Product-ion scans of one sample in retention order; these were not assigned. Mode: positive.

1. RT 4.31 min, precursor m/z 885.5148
Very strong, > 70 %: 885.5135. Strong, 30–70 %: 635.3415. Medium, 10–30 %: 155.0703 / 343.1614 / 344.1668 / 508.2325 / 510.2560 / 550.2531 / 636.3423 / 760.4319 / 761.4352 / 883.5045. Weak, ≤ 10 %: 467.1450 / 642.4103.

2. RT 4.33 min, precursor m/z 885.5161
Very strong, > 70 %: 885.5153. Strong, 30–70 %: 343.1614. Medium, 10–30 %: 635.3415 / 637.3527 / 760.4398 / 761.4384 / 883.4944. Weak, ≤ 10 %: 131.0856 / 147.0802 / 245.2142 / 390.2147 / 468.2536 / 500.1595 / 509.2431.

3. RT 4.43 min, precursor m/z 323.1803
Very strong, > 70 %: 95.0847 / 171.1343 / 295.0692 / 321.2226. Strong, 30–70 %: 84.0816 / 91.0524 / 149.0213 / 165.0895 / 167.0267 / 189.0833 / 215.0855 / 221.8121 / 228.0815 / 291.1343.

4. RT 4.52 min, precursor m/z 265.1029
Very strong, > 70 %: 265.1039. Weak, ≤ 10 %: 138.1189 / 164.1082 / 175.0207 / 196.0242 / 209.1149 / 240.8890 / 242.1140 / 245.0652 / 246.1316 / 249.2074.

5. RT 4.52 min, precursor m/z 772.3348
Very strong, > 70 %: 385.0921. Strong, 30–70 %: 772.3439. Medium, 10–30 %: 155.0870 / 176.1374 / 177.1139 / 193.0473 / 343.1409 / 359.0737 / 369.1545 / 384.1980 / 386.0969 / 429.1238 / 633.1592 / 755.2990.

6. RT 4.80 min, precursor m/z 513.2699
Very strong, > 70 %: 513.2646. Medium, 10–30 %: 81.0663 / 137.0937 / 161.1175 / 219.0904 / 369.2563 / 422.1668 / 425.1995 / 443.2096 / 445.2093 / 461.2166 / 489.2254 / 495.3282 / 511.2488.

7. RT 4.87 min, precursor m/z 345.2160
Very strong, > 70 %: 345.2192. Strong, 30–70 %: 206.0663 / 285.1993. Medium, 10–30 %: 146.0548 / 147.0577 / 199.0949 / 207.0592 / 219.0797 / 273.1855 / 284.2021 / 308.2183 / 343.2136. Weak, ≤ 10 %: 121.0615 / 174.0441.

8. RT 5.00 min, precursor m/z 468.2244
Very strong, > 70 %: 407.2007 / 468.2314. Strong, 30–70 %: 147.1155 / 205.1615 / 227.1423 / 347.1839. Medium, 10–30 %: 93.0710 / 163.1426 / 165.1268 / 273.1320 / 287.1593 / 290.6880 / 460.2294 / 465.2302.

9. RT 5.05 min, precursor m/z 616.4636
Very strong, > 70 %: 616.4668. Strong, 30–70 %: 117.0891 / 599.4357. Medium, 10–30 %: 175.1317 / 227.9234 / 245.9366 / 246.9204 / 247.9297 / 291.9371 / 349.2589 / 351.9584 / 476.0003 / 540.0043 / 600.4396.

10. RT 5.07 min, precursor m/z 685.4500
Very strong, > 70 %: 343.2273. Medium, 10–30 %: 121.0648 / 135.1171 / 269.1895 / 297.2223 / 325.2122 / 344.2314. Weak, ≤ 10 %: 117.0888 / 122.0683 / 163.1503 / 177.1128 / 191.1465 / 326.2156 / 373.2697.

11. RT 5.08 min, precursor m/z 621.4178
Very strong, > 70 %: 621.4208. Strong, 30–70 %: 540.0048. Medium, 10–30 %: 245.9372 / 247.9313 / 269.9335 / 287.9475 / 289.9422 / 331.9543 / 393.9708 / 413.9749 / 455.9905 / 475.9912 / 477.9871 / 558.0186.

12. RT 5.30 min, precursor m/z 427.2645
Very strong, > 70 %: 285.2405. Medium, 10–30 %: 286.2444 / 408.2497. Weak, ≤ 10 %: 147.0791 / 155.0091 / 173.0205 / 216.0614 / 254.2482 / 287.2466 / 365.2048 / 366.2126 / 409.2520 / 427.2590.

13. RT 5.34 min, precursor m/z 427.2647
Very strong, > 70 %: 285.2406. Medium, 10–30 %: 254.2468 / 286.2409 / 408.2511. Weak, ≤ 10 %: 84.0775 / 124.0178 / 142.0292 / 211.2034 / 255.2459 / 287.2510 / 365.2098 / 409.2526 / 425.2380 / 427.2656.

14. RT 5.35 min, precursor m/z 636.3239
Very strong, > 70 %: 199.1475 / 259.1671. Strong, 30–70 %: 257.1883 / 317.2130 / 557.2967 / 559.2744 / 579.2792. Medium, 10–30 %: 129.0687 / 143.0831 / 200.1494 / 313.2738 / 319.1832 / 497.2749 / 636.3150.

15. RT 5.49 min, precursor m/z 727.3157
Very strong, > 70 %: 727.3208. Strong, 30–70 %: 225.1593 / 668.2976 / 725.3290. Medium, 10–30 %: 169.1003 / 285.1833 / 286.1830 / 346.2063 / 413.2629 / 425.2272 / 647.3182 / 665.3099 / 667.2916. Weak, ≤ 10 %: 217.1835.

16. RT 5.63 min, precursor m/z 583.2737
Very strong, > 70 %: 583.2760. Strong, 30–70 %: 339.2480 / 581.2927. Medium, 10–30 %: 201.1619 / 463.2307 / 521.2707 / 523.2491. Weak, ≤ 10 %: 145.0991 / 159.1116 / 343.1888 / 401.2275 / 403.2171 / 461.2559 / 524.2534.

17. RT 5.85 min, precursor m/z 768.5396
Very strong, > 70 %: 454.2930. Strong, 30–70 %: 313.2731. Medium, 10–30 %: 314.2762 / 436.2868 / 455.2957. Weak, ≤ 10 %: 155.0111 / 216.0609 / 282.2795 / 315.2792 / 393.2397 / 456.2970 / 707.3241.

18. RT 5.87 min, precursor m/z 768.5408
Very strong, > 70 %: 454.2926. Strong, 30–70 %: 313.2729. Medium, 10–30 %: 314.2771 / 455.2940. Weak, ≤ 10 %: 282.2772 / 283.2827 / 393.2422 / 394.2425 / 436.2830 / 456.2911 / 707.3234.

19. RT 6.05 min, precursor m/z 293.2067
Very strong, > 70 %: 293.2070. Weak, ≤ 10 %: 84.0820 / 89.0590 / 95.0852 / 105.0698 / 119.0816 / 131.0859 / 163.0719 / 181.9999 / 189.1122 / 202.1658 / 274.2517 / 277.1807 / 277.2447.

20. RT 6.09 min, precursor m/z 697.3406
Very strong, > 70 %: 697.3438. Strong, 30–70 %: 637.3253 / 695.3615. Medium, 10–30 %: 457.2531 / 577.2971 / 635.3464 / 638.3305. Weak, ≤ 10 %: 133.0858 / 185.1316 / 255.2063 / 515.3030 / 575.3153 / 578.3057 / 636.3420.

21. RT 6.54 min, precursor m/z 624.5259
Very strong, > 70 %: 323.2547. Medium, 10–30 %: 324.2576 / 622.0292. Weak, ≤ 10 %: 325.2606 / 540.0049.

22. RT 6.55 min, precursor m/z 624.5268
Very strong, > 70 %: 323.2545. Medium, 10–30 %: 324.2578 / 622.0292. Weak, ≤ 10 %: 325.2616 / 540.0040.

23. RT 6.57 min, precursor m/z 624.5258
Very strong, > 70 %: 323.2548. Medium, 10–30 %: 324.2576 / 622.0287. Weak, ≤ 10 %: 325.2619 / 540.0057.

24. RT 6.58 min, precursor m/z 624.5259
Very strong, > 70 %: 323.2543. Strong, 30–70 %: 622.0286. Medium, 10–30 %: 324.2576. Weak, ≤ 10 %: 325.2631 / 540.0068.

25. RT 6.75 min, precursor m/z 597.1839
Very strong, > 70 %: 299.2567. Medium, 10–30 %: 281.2450 / 300.2610. Weak, ≤ 10 %: 123.1151 / 141.1262 / 245.2254 / 253.2504 / 263.2352 / 282.2474 / 597.1827.

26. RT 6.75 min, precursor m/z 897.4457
Very strong, > 70 %: 597.1838 / 897.4471. Strong, 30–70 %: 598.1861 / 599.1846 / 895.4711. Medium, 10–30 %: 569.1950 / 600.1858 / 601.1816 / 777.4030 / 837.4200 / 838.4278. Weak, ≤ 10 %: 573.1877 / 597.3361 / 602.1768.

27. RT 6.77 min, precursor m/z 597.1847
Very strong, > 70 %: 299.2570. Strong, 30–70 %: 597.1829. Medium, 10–30 %: 281.2449 / 300.2603 / 467.1206 / 469.1248 / 482.1422 / 496.1566 / 568.1429 / 569.1898 / 570.1972 / 571.1964 / 594.3320. Weak, ≤ 10 %: 481.1402.

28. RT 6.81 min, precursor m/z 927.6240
Very strong, > 70 %: 927.6259. Strong, 30–70 %: 925.4786. Medium, 10–30 %: 923.5029 / 923.6702. Weak, ≤ 10 %: 89.0569 / 133.0834 / 173.1326 / 685.4006 / 743.4454 / 745.4204 / 865.4628 / 924.5030 / 924.6792 / 925.6244.

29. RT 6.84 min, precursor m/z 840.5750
Very strong, > 70 %: 840.5764. Medium, 10–30 %: 779.4271 / 837.4592. Weak, ≤ 10 %: 89.0582 / 133.0849 / 539.3362 / 599.3557 / 659.3735 / 719.4077 / 780.4211 / 836.6193 / 837.6254 / 838.4637 / 838.5884.

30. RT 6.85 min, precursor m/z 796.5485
Very strong, > 70 %: 796.5504. Weak, ≤ 10 %: 89.0564 / 255.2277 / 792.5925 / 793.4930 / 793.5954 / 794.5272.

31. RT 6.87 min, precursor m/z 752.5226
Very strong, > 70 %: 752.5230. Weak, ≤ 10 %: 89.0580 / 133.0873 / 453.2999 / 513.3198 / 573.3433 / 574.3434 / 633.3662 / 691.4041 / 693.3848 / 694.3865 / 748.5652 / 749.4698 / 750.5377.

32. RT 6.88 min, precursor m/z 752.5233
Very strong, > 70 %: 752.5219. Weak, ≤ 10 %: 89.0543 / 133.0848 / 185.1286 / 255.2298 / 453.2906 / 513.3184 / 573.3360 / 631.3845 / 633.3605 / 691.4053 / 693.3826 / 694.3896 / 749.4597.

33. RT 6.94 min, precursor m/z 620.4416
Very strong, > 70 %: 620.4430. Medium, 10–30 %: 540.0067. Weak, ≤ 10 %: 245.9345 / 247.9318 / 274.9302 / 287.9466 / 289.9421 / 331.9526 / 393.9692 / 413.9775 / 455.9865 / 477.9871 / 558.0178 / 618.4284.

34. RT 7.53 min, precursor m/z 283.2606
Very strong, > 70 %: 283.2619. Weak, ≤ 10 %: 81.0638 / 85.1007 / 86.0590 / 95.0828 / 125.1292 / 153.1268 / 177.1668 / 185.1508 / 225.2192 / 227.1993 / 240.2677 / 248.9072 / 265.2312.

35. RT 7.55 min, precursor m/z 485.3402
Very strong, > 70 %: 485.3416. Medium, 10–30 %: 336.3239. Weak, ≤ 10 %: 87.0410 / 129.0632 / 133.0880 / 137.1349 / 161.1327 / 313.2735 / 340.2631 / 427.3393 / 428.1591 / 431.3958 / 482.2419 / 482.3361.

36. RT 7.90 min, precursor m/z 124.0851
Very strong, > 70 %: 124.0861. Medium, 10–30 %: 123.1164. Weak, ≤ 10 %: 123.0783.

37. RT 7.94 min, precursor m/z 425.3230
Very strong, > 70 %: 425.3193. Medium, 10–30 %: 87.0433 / 307.3068 / 409.3024 / 409.3417. Weak, ≤ 10 %: 89.0564 / 121.0986 / 163.1157 / 189.1672 / 231.1721 / 283.2486 / 293.2233 / 307.2629 / 423.2194.

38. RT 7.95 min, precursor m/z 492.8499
Very strong, > 70 %: 311.2914. Medium, 10–30 %: 121.0993 / 133.0842 / 155.0990 / 177.1152 / 297.2817 / 312.2966 / 377.2151 / 433.3214 / 484.3390. Weak, ≤ 10 %: 89.0567 / 95.0846 / 171.1358 / 199.1676.

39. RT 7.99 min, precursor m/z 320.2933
Very strong, > 70 %: 320.2957. Medium, 10–30 %: 98.0968 / 175.1404. Weak, ≤ 10 %: 84.0785 / 86.0694 / 86.0949 / 235.2053 / 251.2336 / 280.2581.

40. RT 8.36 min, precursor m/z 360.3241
Very strong, > 70 %: 360.3249. Medium, 10–30 %: 358.3681. Weak, ≤ 10 %: 81.0690 / 98.0584 / 105.0316 / 163.1113 / 163.1433 / 177.1589 / 189.1245 / 257.9969 / 283.2569 / 341.2730 / 343.2974 / 358.3206.

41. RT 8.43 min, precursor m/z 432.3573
Very strong, > 70 %: 191.1069 / 432.3580. Strong, 30–70 %: 98.9831. Medium, 10–30 %: 109.1000 / 152.0829 / 164.0824 / 165.0860 / 189.0879 / 197.0125 / 311.2968 / 394.3689. Weak, ≤ 10 %: 107.0846 / 268.2703 / 325.3071.

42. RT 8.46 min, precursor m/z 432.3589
Very strong, > 70 %: 191.1049 / 432.3599. Strong, 30–70 %: 98.9824. Medium, 10–30 %: 109.0976 / 151.0738 / 152.0813 / 164.0826 / 189.0882 / 203.1072 / 325.3046. Weak, ≤ 10 %: 173.0982 / 192.1044 / 319.2357 / 430.3757.

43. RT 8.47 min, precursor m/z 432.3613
Very strong, > 70 %: 98.9824 / 191.1059 / 432.3579. Strong, 30–70 %: 164.0812. Medium, 10–30 %: 153.0494 / 167.0693 / 189.0887 / 267.1787 / 325.3061 / 415.3433 / 430.3781. Weak, ≤ 10 %: 203.1052 / 211.1413 / 413.3351.

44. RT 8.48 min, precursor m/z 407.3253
Very strong, > 70 %: 98.9831. Strong, 30–70 %: 405.3019. Medium, 10–30 %: 208.1243 / 229.1209 / 238.1687 / 405.1654. Weak, ≤ 10 %: 107.0838 / 123.0800 / 164.0398 / 169.0833 / 187.1108 / 199.1514 / 206.1277 / 239.1407.

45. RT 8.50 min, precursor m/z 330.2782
Very strong, > 70 %: 330.2779. Medium, 10–30 %: 230.1535 / 314.2369 / 315.2522. Weak, ≤ 10 %: 107.0865 / 186.8834 / 214.1203 / 259.1894 / 287.2241 / 299.2202 / 316.2503 / 328.3453.

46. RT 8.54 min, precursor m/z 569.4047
Very strong, > 70 %: 569.4041. Weak, ≤ 10 %: 81.0301 / 117.0880 / 133.0985 / 159.1131 / 173.1528 / 175.1316 / 183.1134 / 185.1329 / 214.1506 / 231.1956 / 275.1003 / 566.4121 / 567.4134.

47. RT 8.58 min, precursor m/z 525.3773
Very strong, > 70 %: 525.3760. Weak, ≤ 10 %: 81.0689 / 135.1161 / 175.1275 / 194.1082 / 213.1653 / 228.1649 / 300.0784 / 345.3523 / 365.2954 / 405.3810 / 522.3798 / 522.5580 / 523.4059.

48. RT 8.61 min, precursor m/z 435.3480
Very strong, > 70 %: 98.9828. Medium, 10–30 %: 433.3449 / 435.3528. Weak, ≤ 10 %: 83.0846 / 92.0435 / 153.0504 / 177.1164 / 178.9974 / 197.0104 / 286.2365 / 295.1946 / 309.2055 / 337.2410 / 433.3043.

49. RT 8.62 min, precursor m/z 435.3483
Very strong, > 70 %: 98.9827. Medium, 10–30 %: 153.0530 / 433.2973. Weak, ≤ 10 %: 137.0990 / 194.9936 / 196.9776 / 203.1110 / 221.1265 / 235.1710 / 247.2029 / 283.0830 / 313.1526 / 375.3264 / 433.3460.

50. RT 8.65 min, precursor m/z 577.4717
Very strong, > 70 %: 339.3248. Strong, 30–70 %: 340.3259. Weak, ≤ 10 %: 97.1002 / 117.0894 / 119.0839 / 175.1317 / 193.1969 / 262.2479 / 341.3287 / 352.2447 / 559.4736 / 562.4974 / 575.4597 / 577.4720.

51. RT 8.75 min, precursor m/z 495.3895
Very strong, > 70 %: 98.9828. Medium, 10–30 %: 267.1697 / 435.3528. Weak, ≤ 10 %: 95.0835 / 169.0457 / 237.2162 / 267.1465 / 268.1760 / 363.3284 / 415.1495 / 419.3538 / 436.3629 / 437.3651 / 493.3496.

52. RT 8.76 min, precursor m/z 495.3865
Very strong, > 70 %: 98.9830. Medium, 10–30 %: 267.1718 / 435.3574. Weak, ≤ 10 %: 87.0442 / 95.0887 / 121.1006 / 127.0399 / 153.0519 / 155.0113 / 169.0479 / 436.3573 / 437.3695 / 457.3458 / 493.3418.

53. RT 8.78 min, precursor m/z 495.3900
Very strong, > 70 %: 98.9829. Medium, 10–30 %: 267.1690 / 435.3565 / 436.3625 / 457.3361. Weak, ≤ 10 %: 95.0851 / 116.9930 / 125.0584 / 156.9866 / 165.1589 / 268.1856 / 419.3405 / 493.4526 / 493.5303.

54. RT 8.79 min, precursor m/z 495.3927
Very strong, > 70 %: 98.9828. Medium, 10–30 %: 267.1697 / 435.3590. Weak, ≤ 10 %: 80.9717 / 98.0167 / 116.9910 / 125.0587 / 177.0949 / 345.3645 / 436.3528 / 453.3643 / 457.3444 / 493.4692 / 493.5501.

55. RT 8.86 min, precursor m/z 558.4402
Very strong, > 70 %: 124.0858. Medium, 10–30 %: 186.1230. Weak, ≤ 10 %: 82.0670 / 98.9837 / 117.0916 / 131.0773 / 138.8839 / 175.1321 / 244.1672 / 311.2877 / 387.2065 / 496.4760 / 555.4257 / 556.3879.

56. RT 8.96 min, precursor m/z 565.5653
Very strong, > 70 %: 282.2800 / 310.3108 / 565.5684. Medium, 10–30 %: 281.2891 / 283.2811 / 299.3013 / 309.3267 / 311.3091 / 327.3363. Weak, ≤ 10 %: 127.1269 / 249.7271 / 252.2707 / 328.3446 / 563.4481.

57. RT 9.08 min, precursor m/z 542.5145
Very strong, > 70 %: 542.5168. Strong, 30–70 %: 524.5045. Medium, 10–30 %: 256.2626 / 270.2762 / 506.4898 / 525.5033. Weak, ≤ 10 %: 87.0420 / 109.0999 / 238.2540 / 252.2642 / 254.2499 / 288.2907 / 526.5066 / 540.4536.

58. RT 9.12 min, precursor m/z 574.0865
Very strong, > 70 %: 117.0890. Strong, 30–70 %: 175.1339 / 186.1238. Medium, 10–30 %: 81.0308 / 120.0918 / 133.0955 / 146.1093 / 163.1094 / 204.1499 / 233.1726 / 244.1629 / 257.2271 / 277.2111 / 571.4064.

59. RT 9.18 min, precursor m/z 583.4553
Very strong, > 70 %: 583.4548. Weak, ≤ 10 %: 81.0299 / 97.0988 / 117.0897 / 121.1078 / 133.0811 / 245.2301 / 264.2583 / 280.2610 / 282.2743 / 283.2636 / 311.2956 / 564.5049 / 580.5503.

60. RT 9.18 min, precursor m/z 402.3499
Very strong, > 70 %: 402.3472. Medium, 10–30 %: 138.0635 / 177.0896. Weak, ≤ 10 %: 77.0066 / 97.0995 / 136.0507 / 137.0560 / 150.0642 / 163.0786 / 225.0824 / 312.2995 / 333.2647 / 400.3098 / 400.3684.

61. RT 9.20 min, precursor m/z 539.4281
Very strong, > 70 %: 539.4290. Medium, 10–30 %: 282.2798 / 524.5073 / 537.5306. Weak, ≤ 10 %: 95.0878 / 109.0973 / 175.1249 / 209.9761 / 252.2688 / 270.2780 / 283.2800 / 311.2924 / 506.5033 / 523.6776.

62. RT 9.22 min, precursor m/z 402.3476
Very strong, > 70 %: 137.0582 / 402.3463. Strong, 30–70 %: 177.0881. Medium, 10–30 %: 138.0627 / 178.0940 / 400.2372 / 400.3045 / 400.3669. Weak, ≤ 10 %: 123.0419 / 135.0790 / 150.0653 / 164.0803 / 271.2189 / 296.2000.

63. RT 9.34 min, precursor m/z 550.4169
Very strong, > 70 %: 550.4172. Medium, 10–30 %: 119.0850 / 131.0815 / 145.0975 / 157.0991 / 173.1280 / 197.1305 / 458.3517. Weak, ≤ 10 %: 120.0843 / 137.0917 / 149.1308 / 159.1122 / 211.1415 / 241.1954.

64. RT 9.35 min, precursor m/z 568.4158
Very strong, > 70 %: 282.2776 / 565.5645. Strong, 30–70 %: 310.3090 / 311.3084 / 566.5671. Medium, 10–30 %: 281.2910 / 283.2802 / 299.3065 / 309.3239 / 327.3338 / 328.3446. Weak, ≤ 10 %: 145.0999 / 159.1168 / 300.2813.

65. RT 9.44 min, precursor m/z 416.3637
Very strong, > 70 %: 151.0738 / 416.3635. Medium, 10–30 %: 177.0912 / 191.1059. Weak, ≤ 10 %: 122.0704 / 123.0786 / 150.0664 / 152.0795 / 163.1070 / 164.0814 / 176.0801 / 192.1102 / 205.1224 / 206.1235.

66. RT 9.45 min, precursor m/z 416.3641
Very strong, > 70 %: 416.3645. Strong, 30–70 %: 151.0739. Medium, 10–30 %: 150.0665 / 152.0780 / 191.1054. Weak, ≤ 10 %: 123.0796 / 135.0770 / 163.0725 / 165.0860 / 176.0769 / 177.0892 / 193.1151 / 205.1212 / 219.1336.

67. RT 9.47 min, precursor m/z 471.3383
Very strong, > 70 %: 471.3346. Strong, 30–70 %: 104.9895. Medium, 10–30 %: 98.9811. Weak, ≤ 10 %: 133.0171 / 211.1476 / 229.1905 / 231.2080 / 317.2528 / 384.3018 / 428.3846 / 451.3828 / 467.2928 / 469.3015 / 469.7841.

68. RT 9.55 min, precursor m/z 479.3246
Very strong, > 70 %: 98.9827. Strong, 30–70 %: 479.3250. Medium, 10–30 %: 267.1721 / 435.3611. Weak, ≤ 10 %: 80.9737 / 99.9855 / 101.0954 / 116.9959 / 189.1260 / 203.1241 / 209.1157 / 268.1880 / 311.1330 / 436.3679.

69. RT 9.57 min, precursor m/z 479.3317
Very strong, > 70 %: 98.9822. Medium, 10–30 %: 267.1696 / 435.3594. Weak, ≤ 10 %: 116.9918 / 170.0479 / 207.0992 / 215.2188 / 228.2247 / 245.2535 / 247.1628 / 299.0574 / 436.3503 / 476.6901 / 477.3617.

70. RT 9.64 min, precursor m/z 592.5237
Very strong, > 70 %: 592.5307. Strong, 30–70 %: 589.3585. Medium, 10–30 %: 206.1400 / 255.1095 / 589.4313. Weak, ≤ 10 %: 81.0284 / 205.1847 / 222.0318 / 277.2213 / 283.2681 / 299.0580 / 327.3476 / 366.3136 / 555.4375.

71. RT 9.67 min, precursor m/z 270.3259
Very strong, > 70 %: 85.0983 / 113.1340. Strong, 30–70 %: 136.1076.

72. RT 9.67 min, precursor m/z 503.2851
Very strong, > 70 %: 503.2831. Medium, 10–30 %: 501.3825. Weak, ≤ 10 %: 103.0610 / 153.0707 / 197.1326 / 223.1086 / 334.1698 / 353.2245 / 359.1223 / 458.2942 / 458.3377 / 500.3785 / 501.3339 / 501.5157.

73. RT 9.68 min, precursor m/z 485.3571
Very strong, > 70 %: 485.3515. Strong, 30–70 %: 119.0074. Weak, ≤ 10 %: 97.1015 / 130.0756 / 133.0195 / 167.1018 / 265.2444 / 287.1422 / 412.3329 / 413.3254 / 441.4171 / 458.4381 / 482.4142 / 483.3012.

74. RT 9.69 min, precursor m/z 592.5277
Very strong, > 70 %: 592.5305. Medium, 10–30 %: 310.3103 / 589.4479. Weak, ≤ 10 %: 81.0696 / 87.0443 / 115.0853 / 137.1304 / 457.2743 / 471.4296 / 543.3218 / 574.4137 / 576.4485 / 590.3951 / 590.4484.

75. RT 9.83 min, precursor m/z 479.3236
Very strong, > 70 %: 479.3271. Strong, 30–70 %: 98.9834. Medium, 10–30 %: 435.3620. Weak, ≤ 10 %: 98.9620 / 109.0987 / 124.9362 / 137.0954 / 139.1436 / 339.2127 / 421.3300 / 436.3657 / 476.2860 / 477.3037 / 477.4230.

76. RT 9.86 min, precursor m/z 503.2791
Very strong, > 70 %: 503.2851. Medium, 10–30 %: 204.1004 / 400.2379 / 460.9768. Weak, ≤ 10 %: 225.1155 / 325.2516 / 338.1221 / 399.2263 / 458.2724 / 459.2813 / 500.4485 / 501.3010 / 501.3367 / 501.3817.

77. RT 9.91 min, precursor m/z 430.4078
Very strong, > 70 %: 430.4038. Medium, 10–30 %: 147.1153 / 148.1185 / 163.1056 / 191.1080. Weak, ≤ 10 %: 95.0900 / 121.0963 / 165.0911 / 217.1288 / 233.2252 / 244.2144 / 249.2565 / 427.3157 / 428.3205.

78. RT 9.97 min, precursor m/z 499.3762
Very strong, > 70 %: 104.9925. Strong, 30–70 %: 98.0689 / 101.0673 / 121.0112 / 131.0666 / 133.0211 / 177.1094 / 187.0855 / 203.1229 / 232.1351 / 275.1116 / 304.0605 / 458.3378. Medium, 10–30 %: 145.0779.

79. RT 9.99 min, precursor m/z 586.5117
Very strong, > 70 %: 584.5615 / 586.5161. Strong, 30–70 %: 298.3132 / 566.5462. Medium, 10–30 %: 97.1063 / 161.0340 / 265.2430 / 280.3008 / 281.3047 / 299.3093 / 317.3290 / 336.2455 / 548.5372 / 567.5530.

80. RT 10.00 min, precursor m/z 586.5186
Very strong, > 70 %: 586.5189. Strong, 30–70 %: 566.5464 / 584.5636. Medium, 10–30 %: 298.3063 / 583.9030. Weak, ≤ 10 %: 139.0962 / 142.0868 / 157.1071 / 268.2661 / 281.2321 / 548.5447 / 558.0250 / 567.5590 / 584.4355.

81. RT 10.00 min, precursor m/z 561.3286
Very strong, > 70 %: 264.2670. Strong, 30–70 %: 546.5236. Medium, 10–30 %: 252.2684 / 265.2703 / 282.2774. Weak, ≤ 10 %: 93.0681 / 253.2743 / 283.2787 / 528.5101 / 547.5276 / 559.3784 / 561.3212.

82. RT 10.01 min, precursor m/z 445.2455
Very strong, > 70 %: 445.2425. Medium, 10–30 %: 175.1450 / 188.1373 / 189.0787 / 429.2301 / 443.3147. Weak, ≤ 10 %: 98.9785 / 119.0842 / 133.0615 / 164.0584 / 183.0656 / 225.0382 / 225.1068 / 399.2298.

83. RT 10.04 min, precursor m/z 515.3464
Very strong, > 70 %: 275.2826 / 411.2940 / 512.3715 / 512.4860 / 513.3799. Strong, 30–70 %: 99.0770 / 173.0984 / 232.8725 / 240.1496 / 256.2701 / 472.2203 / 475.3816 / 478.5035 / 513.3196.

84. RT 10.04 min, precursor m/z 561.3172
Very strong, > 70 %: 264.2677. Strong, 30–70 %: 546.5234. Medium, 10–30 %: 252.2677 / 265.2719 / 282.2791 / 559.3811 / 561.3212. Weak, ≤ 10 %: 283.2903 / 304.3260 / 457.2813 / 515.3154 / 528.5190 / 546.3969 / 547.5235.

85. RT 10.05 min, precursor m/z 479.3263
Very strong, > 70 %: 479.3250. Medium, 10–30 %: 98.9808 / 124.9367 / 311.1382. Weak, ≤ 10 %: 85.1000 / 87.0391 / 217.0846 / 242.2864 / 267.1701 / 268.1702 / 351.1735 / 426.7042 / 476.4127 / 477.4056.

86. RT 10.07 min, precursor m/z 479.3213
Very strong, > 70 %: 479.3207. Medium, 10–30 %: 98.9821. Weak, ≤ 10 %: 113.1338 / 180.0150 / 197.0741 / 222.1437 / 267.1804 / 268.1858 / 277.1486 / 283.1719 / 348.1419 / 351.0218 / 395.0571 / 477.4128.

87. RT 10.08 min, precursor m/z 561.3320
Very strong, > 70 %: 264.2665. Strong, 30–70 %: 546.5282 / 559.3772 / 561.3270. Medium, 10–30 %: 252.2658 / 265.2714 / 282.2823 / 559.5317. Weak, ≤ 10 %: 124.0811 / 253.2715 / 515.3347 / 528.5073 / 547.5280 / 558.4365.

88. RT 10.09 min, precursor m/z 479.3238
Very strong, > 70 %: 479.3237. Weak, ≤ 10 %: 98.9830 / 103.0370 / 177.1106 / 261.0930 / 267.1731 / 289.2950 / 311.1271 / 383.3815 / 412.2115 / 424.3563 / 432.3555 / 476.4125 / 477.2934.

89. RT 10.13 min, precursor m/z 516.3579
Very strong, > 70 %: 516.3528. Strong, 30–70 %: 283.2649 / 479.3218 / 513.3857 / 513.5044. Medium, 10–30 %: 93.0679 / 147.0397 / 165.0422 / 379.3188 / 411.2697 / 448.9846 / 458.3521 / 509.9486 / 514.5083.

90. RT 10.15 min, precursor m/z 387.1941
Very strong, > 70 %: 387.1938. Medium, 10–30 %: 341.1961 / 385.2534. Weak, ≤ 10 %: 87.0432 / 183.0622 / 317.2045 / 332.7908 / 340.3447 / 368.2735 / 371.2274 / 384.2696.

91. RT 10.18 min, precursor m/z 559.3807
Very strong, > 70 %: 559.3810. Medium, 10–30 %: 87.0422 / 457.2697 / 515.3225 / 556.3995 / 557.3719. Weak, ≤ 10 %: 124.0796 / 203.1252 / 206.1349 / 319.2180 / 422.9933 / 461.8598 / 469.3044 / 546.2496.

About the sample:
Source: Homo sapiens
Acquired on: maXis impact HD
Sample: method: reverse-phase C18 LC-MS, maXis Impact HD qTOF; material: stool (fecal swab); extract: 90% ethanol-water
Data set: American Gut Phase 1 - Metabolomics
